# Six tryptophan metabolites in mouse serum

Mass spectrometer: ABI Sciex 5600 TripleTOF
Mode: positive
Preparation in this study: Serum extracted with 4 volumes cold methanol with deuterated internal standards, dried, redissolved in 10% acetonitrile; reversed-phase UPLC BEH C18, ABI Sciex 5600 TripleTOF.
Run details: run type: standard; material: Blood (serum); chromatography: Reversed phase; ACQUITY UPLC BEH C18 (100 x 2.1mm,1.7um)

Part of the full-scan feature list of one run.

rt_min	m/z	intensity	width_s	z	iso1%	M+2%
7.80	160.9610	1.9e2	10	-	-	-
7.80	305.1587	1.7e2	21	-	-	-
7.80	316.1807	1.5e2	14	-	-	-
7.80	392.8153	1.5e2	24	-	-	-
7.80	140.9926	1.5e2	12	-	-	-
7.80	371.3177	1.4e2	24	-	-	-
7.80	67.5236	1.4e2	10	-	-	-
7.80	151.0374	1.4e2	10	-	-	-
7.80	294.8638	1.3e2	19	-	-	-
7.80	115.0752	1.3e2	69	-	-	-
7.80	397.1881	1.2e2	10	-	-	-
7.80	79.0208	1.0e2	14	-	-	-
7.80	237.8644	7.6e1	17	-	-	-
7.80	360.2063	7.0e1	21	-	-	-
7.80	87.9376	6.9e1	59	-	-	-
7.80	155.0030	4.6e1	17	-	-	-
7.84	290.2692	3.9e2	14	-	-	-
7.84	258.1412	1.0e2	55	-	-	-
7.84	229.1429	9.1e1	33	-	-	-
7.84	253.9111	6.9e1	29	-	-	-
7.84	184.9237	4.7e1	21	-	-	-
7.88	161.0118	7.2e1	64	-	-	-
7.88	197.1179	6.4e1	21	-	-	-
7.92	321.1323	1.1e3	10	-	-	-
7.92	274.1728	1.0e2	19	-	-	-
7.92	285.2797	9.7e1	114	-	-	-
7.92	276.1218	7.6e1	26	-	-	-
7.96	329.1577	3.7e2	12	-	-	-
7.96	67.0215	2.5e2	247	-	-	-
7.96	489.3032	1.7e2	24	-	-	-
7.96	309.1364	1.6e2	19	-	-	-
7.96	281.1374	1.6e2	10	-	-	-
7.96	209.9348	1.4e2	19	-	-	-
7.96	184.9854	1.4e2	109	-	-	-
7.96	453.3053	1.3e2	59	-	-	-
7.96	296.8599	9.9e1	26	-	-	-
7.96	135.0796	9.4e1	14	-	-	-
7.96	226.9514	8.7e1	29	-	-	-
7.96	325.1607	7.5e1	36	-	-	-
8.00	431.2614	5.4e2	10	-	-	-
8.00	359.2048	4.0e2	24	-	-	-
8.00	161.0948	3.1e2	10	-	-	-
8.00	447.2933	2.4e2	21	-	-	-
8.00	337.2215	2.3e2	21	-	-	-
8.00	163.0759	2.2e2	52	-	-	-
8.00	239.1242	2.2e2	10	-	-	-
8.00	139.9628	2.0e2	14	-	-	-
8.00	279.0920	1.9e2	31	-	-	-
8.00	410.2820	1.8e2	12	-	-	-
8.00	267.1184	1.8e2	12	-	-	-
8.00	341.0917	1.3e2	19	-	-	-
8.00	336.1288	1.3e2	38	-	-	-
8.00	201.8867	1.3e2	19	-	-	-
8.00	56.9416	1.1e2	36	-	-	-
8.00	483.3537	9.2e1	19	-	-	-
8.00	337.1628	8.9e1	88	-	-	-
8.00	211.1324	8.8e1	17	-	-	-
8.00	73.5323	7.8e1	26	-	-	-
8.00	355.0703	6.9e1	36	-	-	-
8.00	52.0057	5.3e1	19	-	-	-
8.04	279.1577	9.7e1	33	-	-	-
8.04	262.8577	8.0e1	40	-	-	-
8.04	369.3511	7.5e1	24	-	-	-
8.04	181.1223	7.1e1	52	-	-	-
8.04	144.9827	6.9e1	36	-	-	-
8.04	91.5042	4.7e1	38	-	-	-
8.08	275.1650	9.3e1	26	-	-	-
8.08	782.5689	7.9e1	14	-	-	-
8.08	333.1512	4.8e1	24	-	-	-
8.12	236.1680	8.1e2	14	1	16	-
8.16	233.0787	5.1e2	14	-	-	-
8.16	382.7885	1.2e2	26	-	-	-
8.16	191.1062	9.0e1	52	-	-	-
8.16	123.0800	8.9e1	21	-	-	-
8.16	182.9858	7.5e1	24	-	-	-
8.16	213.0734	6.1e1	36	-	-	-
8.20	780.5477	3.5e2	12	1	30	-
8.20	126.9628	3.5e2	36	-	-	-
8.20	327.1764	3.0e2	12	-	-	-
8.20	110.9597	2.0e2	10	-	-	-
8.20	387.1972	2.0e2	12	-	-	-
8.20	225.9122	1.6e2	17	-	-	-
8.20	387.2308	1.5e2	14	-	-	-
8.20	234.0981	1.2e2	29	-	-	-
8.20	91.0532	1.1e2	17	-	-	-
8.20	195.1207	1.1e2	12	-	-	-
8.20	187.9237	9.1e1	52	-	-	-
8.20	295.8534	8.7e1	36	-	-	-
8.20	178.1231	5.1e1	14	-	-	-
8.24	265.8610	5.2e1	17	-	-	-
8.28	344.1781	1.4e2	26	-	-	-
8.28	237.1074	8.2e1	19	-	-	-
8.32	253.1798	1.2e2	67	-	-	-
8.32	341.1583	7.7e1	14	-	-	-
8.32	174.9552	7.3e1	48	-	-	-
8.36	271.1516	4.1e2	105	-	-	-
8.36	197.1154	2.3e2	12	-	-	-
8.36	179.1042	2.1e2	14	-	-	-
8.36	384.3083	2.0e2	29	-	-	-
8.36	393.2108	1.6e2	24	-	-	-
8.36	295.1526	1.5e2	78	-	-	-
8.36	195.1031	1.3e2	29	-	-	-
8.36	186.9826	1.3e2	29	-	-	-
8.36	251.1269	1.3e2	36	-	-	-
8.36	70.9911	9.5e1	31	-	-	-
8.36	155.1066	8.5e1	81	-	-	-
8.36	101.9639	8.0e1	69	-	-	-
8.36	185.9233	7.3e1	36	-	-	-
8.36	307.1528	7.0e1	14	-	-	-
8.36	111.9673	5.6e1	21	-	-	-
8.40	114.9703	3.4e2	26	-	-	-
8.40	136.1106	2.8e2	10	-	-	-
8.40	293.2007	2.8e2	17	-	-	-
8.40	393.2974	2.6e2	81	-	-	-
8.40	305.1623	2.3e2	14	-	-	-
8.40	371.2058	2.3e2	40	-	-	-
8.40	61.0395	2.2e2	385	-	-	-
8.40	314.9085	2.1e2	19	-	-	-
8.40	237.1458	1.5e2	38	-	-	-
8.40	145.9546	1.3e2	88	-	-	-
8.40	274.1713	1.3e2	14	-	-	-
8.40	119.0871	1.3e2	26	-	-	-
8.40	315.8435	1.2e2	17	-	-	-
8.40	155.0699	9.8e1	33	-	-	-
8.40	153.0903	9.7e1	36	-	-	-
8.40	214.1134	8.7e1	100	-	-	-
8.40	161.0116	8.3e1	26	-	-	-
8.40	101.0595	7.9e1	100	-	-	-
8.40	139.9867	7.8e1	62	-	-	-
8.40	158.0017	6.6e1	24	-	-	-
8.44	103.9553	5.7e1	14	-	-	-
8.44	121.9685	4.7e1	24	-	-	-
8.48	337.2250	8.7e1	33	-	-	-
8.48	397.1833	8.4e1	17	-	-	-
8.52	445.2786	9.0e1	67	-	-	-
8.52	144.9817	6.7e1	29	-	-	-
8.55	207.0324	5.2e2	19	-	-	-
8.55	309.2270	3.4e2	33	-	-	-
8.55	349.1895	1.6e2	29	-	-	-
8.55	330.1964	1.0e2	17	-	-	-
8.55	207.1006	1.0e2	38	-	-	-
8.55	245.0771	1.0e2	14	-	-	-
8.55	257.2477	1.0e2	50	-	-	-
8.55	783.5812	9.6e1	19	-	-	-
8.55	277.1399	9.5e1	43	-	-	-
8.55	415.2293	8.6e1	48	-	-	-
8.55	153.1266	7.6e1	69	-	-	-
8.55	279.1206	7.0e1	14	-	-	-
8.55	183.1008	5.7e1	48	-	-	-
8.55	288.9169	5.2e1	26	-	-	-
8.59	331.2094	1.2e3	19	1	29	-
8.59	289.0033	9.9e2	10	-	-	-
8.59	343.1734	5.5e2	10	-	-	-
8.59	172.9773	3.6e2	24	-	-	-
8.59	358.2046	3.3e2	14	-	-	-
8.59	239.1260	2.8e2	12	-	-	-
8.59	156.0410	2.5e2	10	-	-	-
8.59	395.2654	2.4e2	26	-	-	-
8.59	373.1843	2.3e2	36	-	-	-
8.59	239.0891	2.3e2	48	-	-	-
8.59	425.3121	2.2e2	24	-	-	-
8.59	183.0632	2.2e2	12	-	-	-
8.59	481.2603	2.0e2	38	-	-	-
8.59	153.0540	2.0e2	14	-	-	-
8.59	225.1095	1.8e2	10	-	-	-
8.59	475.2871	1.7e2	83	-	-	-
8.59	357.1881	1.3e2	100	-	-	-
8.59	241.0712	1.2e2	14	-	-	-
8.59	323.1476	1.2e2	10	-	-	-
8.59	309.1307	1.2e2	36	-	-	-
8.59	182.9846	1.1e2	14	-	-	-
8.59	73.9446	1.0e2	57	-	-	-
8.59	155.0026	8.3e1	24	-	-	-
8.59	178.1217	7.1e1	17	-	-	-
8.59	73.5317	6.8e1	36	-	-	-
8.59	219.1728	5.9e1	19	-	-	-
8.63	355.1088	1.4e2	38	-	-	-
8.63	784.5835	1.2e2	19	-	-	-
8.63	505.3352	1.2e2	17	-	-	-
8.63	243.8844	1.1e2	90	-	-	-
8.63	223.1322	1.0e2	17	-	-	-
8.63	352.2358	7.4e1	59	-	-	-
8.63	324.2032	7.1e1	14	-	-	-
8.63	351.1012	7.1e1	24	-	-	-
8.63	288.9205	6.0e1	26	-	-	-
8.63	367.2082	5.8e1	36	-	-	-
8.67	184.1150	7.9e2	7	-	-	-
8.67	277.1051	2.0e2	14	-	-	-
8.67	226.9519	5.5e1	24	-	-	-
8.71	414.2707	8.3e1	29	-	-	-
8.75	315.1408	1.3e2	26	-	-	-
8.75	432.2758	1.1e2	24	-	-	-
8.75	199.1314	9.2e1	36	-	-	-
8.75	155.0687	8.8e1	74	-	-	-
8.75	398.7643	8.8e1	52	-	-	-
8.75	237.1108	6.2e1	31	-	-	-
8.79	293.8566	2.6e2	21	-	-	-
8.79	517.2993	2.6e2	12	-	-	-
8.79	227.0889	2.6e2	43	-	-	-
8.79	184.8845	2.0e2	10	-	-	-
